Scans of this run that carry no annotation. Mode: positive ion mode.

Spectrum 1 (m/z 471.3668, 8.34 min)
71.0857 <0.04> | 123.0420 <0.13> | 171.0135 <0.08> | 181.0847 <0.05> | 209.0792 <0.08> |
210.8172 <0.05> | 255.2901 <0.05> | 471.3658 <1.00>

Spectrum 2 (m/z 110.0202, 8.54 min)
55.0548 <0.02> | 67.0547 <0.06> | 68.0498 <0.01> | 69.0451 <0.02> | 72.9375 <0.02> |
74.9980 <0.01> | 77.9990 <0.18> | 79.0546 <0.02> | 81.0701 <0.04> | 82.0653 <0.02> |
83.0607 <0.01> | 86.0066 <0.02> | 87.0042 <1.00> | 88.0044 <0.10> | 90.9478 <0.03> |
93.0448 <0.02> | 93.0701 <0.03> | 96.0093 <0.07> | 97.0097 <0.05>

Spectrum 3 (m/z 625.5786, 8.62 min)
62.9580 <0.03> | 91.8673 <0.06> | 153.0037 <0.24> | 155.0194 <0.27> | 171.0143 <1.00> |
172.0138 <0.05> | 391.3043 <0.13>

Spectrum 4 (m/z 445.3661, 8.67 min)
53.9179 <0.05> | 73.0472 <0.22> | 91.0577 <0.41> | 91.8678 <0.10> | 123.0422 <0.09> |
149.0459 <0.08> | 152.1738 <0.06> | 161.8298 <0.06> | 167.0555 <0.19> | 200.8861 <0.07> |
221.1934 <0.06> | 298.3033 <0.06> | 335.7887 <0.06> | 359.0294 <0.32> | 360.0311 <0.11> |
379.2599 <0.06> | 445.3682 <1.00>

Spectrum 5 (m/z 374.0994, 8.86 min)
73.0471 <0.51> | 91.0576 <1.00> | 92.0566 <0.11> | 92.0615 <0.09> | 93.0544 <0.29> |
123.0414 <0.09> | 184.9169 <0.08> | 270.9791 <0.09> | 285.0084 <0.09> | 286.0122 <0.17> |
287.0069 <0.57> | 288.0082 <0.26> | 357.0686 <0.30> | 358.0683 <0.21>

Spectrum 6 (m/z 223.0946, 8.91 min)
91.8672 <0.29> | 120.0002 <0.13> | 155.9749 <0.26> | 177.9563 <0.21> | 200.9730 <0.29> |
223.0950 <1.00>

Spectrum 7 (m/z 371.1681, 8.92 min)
73.0473 <0.40> | 91.0575 <1.00> | 123.0420 <0.26> | 149.0453 <0.08> | 170.0283 <0.07> |
209.0784 <0.24> | 211.0956 <0.10> | 268.9779 <0.08> | 285.0104 <0.44> | 286.0109 <0.10> |
355.0700 <0.28> | 371.1674 <0.27>

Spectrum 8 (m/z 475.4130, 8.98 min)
113.0382 <0.07> | 123.0416 <0.44> | 137.0575 <0.23> | 197.0785 <0.12> | 333.7266 <0.07> |
374.9562 <0.09> | 409.7928 <0.08> | 417.3703 <0.36> | 475.4131 <1.00>

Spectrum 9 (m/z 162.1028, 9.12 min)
90.9766 <0.07> | 105.0337 <0.18> | 111.9687 <0.11> | 121.0888 <0.06> | 162.1024 <1.00>

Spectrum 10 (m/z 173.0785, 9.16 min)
63.9318 <0.05> | 95.0852 <0.06> | 150.0146 <0.07> | 173.0791 <1.00>

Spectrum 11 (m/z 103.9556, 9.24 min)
51.9679 <0.01> | 58.0657 <0.02> | 60.0814 <0.02> | 62.9296 <1.00> | 103.9562 <0.01>

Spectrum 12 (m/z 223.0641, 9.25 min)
123.0802 <0.37> | 126.8810 <0.33> | 223.0639 <1.00>

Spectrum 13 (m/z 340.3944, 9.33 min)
57.0706 <0.07> | 74.0671 <0.04> | 82.1131 <0.04> | 123.0420 <0.06> | 137.0574 <0.05> |
209.0782 <0.08> | 211.0928 <0.05> | 314.7840 <0.06> | 332.6843 <0.05> | 340.3944 <1.00>

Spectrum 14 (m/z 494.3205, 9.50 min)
57.0705 <0.21> | 65.9344 <0.05> | 253.0435 <0.47> | 309.1054 <0.53> | 310.1065 <0.09> |
365.1680 <1.00> | 366.1721 <0.11> | 421.2312 <0.46>

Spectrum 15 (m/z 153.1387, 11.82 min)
69.8989 <0.03> | 70.0654 <0.06> | 71.0607 <0.05> | 95.0606 <0.12> | 111.0557 <0.03> |
111.0668 <0.12> | 111.0805 <0.05> | 112.0619 <0.04> | 112.0760 <0.05> | 112.0869 <0.08> |
124.0870 <0.04> | 125.0824 <0.04> | 134.0965 <0.03> | 135.0914 <0.04> | 136.0769 <0.06> |
136.0871 <0.12> | 153.1389 <1.00>

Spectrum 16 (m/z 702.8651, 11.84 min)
64.9864 <0.05> | 75.0243 <0.05> | 90.9768 <0.47> | 106.9524 <0.06> | 153.1907 <0.06> |
156.1553 <0.05> | 158.9643 <0.59> | 226.9523 <1.00> | 244.8894 <0.06> | 362.9273 <0.11>

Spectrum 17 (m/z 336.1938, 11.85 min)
64.9779 <1.00> | 78.9397 <0.04> | 85.8673 <0.05> | 91.8668 <0.12> | 124.0873 <0.10> |
200.9523 <0.17> | 213.1136 <0.46> | 308.9012 <0.08> | 336.1931 <0.76>

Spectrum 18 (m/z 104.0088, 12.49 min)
56.9654 <0.04> | 58.0657 <0.06> | 60.9870 <0.14> | 62.9295 <0.18> | 78.9974 <0.27> |
80.9932 <0.01> | 82.9286 <0.01> | 84.9598 <0.08> | 85.9632 <0.01> | 97.0078 <1.00> |
99.0035 <0.13>

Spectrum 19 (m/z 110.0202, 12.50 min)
67.0546 <0.01> | 67.9353 <0.03> | 68.9355 <0.01> | 68.9432 <0.06> | 68.9827 <0.01> |
69.0451 <0.03> | 69.9344 <0.17> | 70.9422 <0.03> | 72.9375 <0.04> | 77.9991 <0.20> |
81.0702 <0.01> | 83.0606 <0.02> | 86.0066 <0.02> | 87.0043 <1.00> | 88.0045 <0.04> |
88.9525 <0.02> | 90.9478 <0.03> | 93.0449 <0.02> | 94.0290 <0.01> | 96.0095 <0.07> |
97.0097 <0.02> | 100.0245 <0.04> | 105.0034 <0.05>

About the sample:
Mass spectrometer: Q Exactive
Run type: blank
Method: C18 RP, positive, Q Exactive
Dataset: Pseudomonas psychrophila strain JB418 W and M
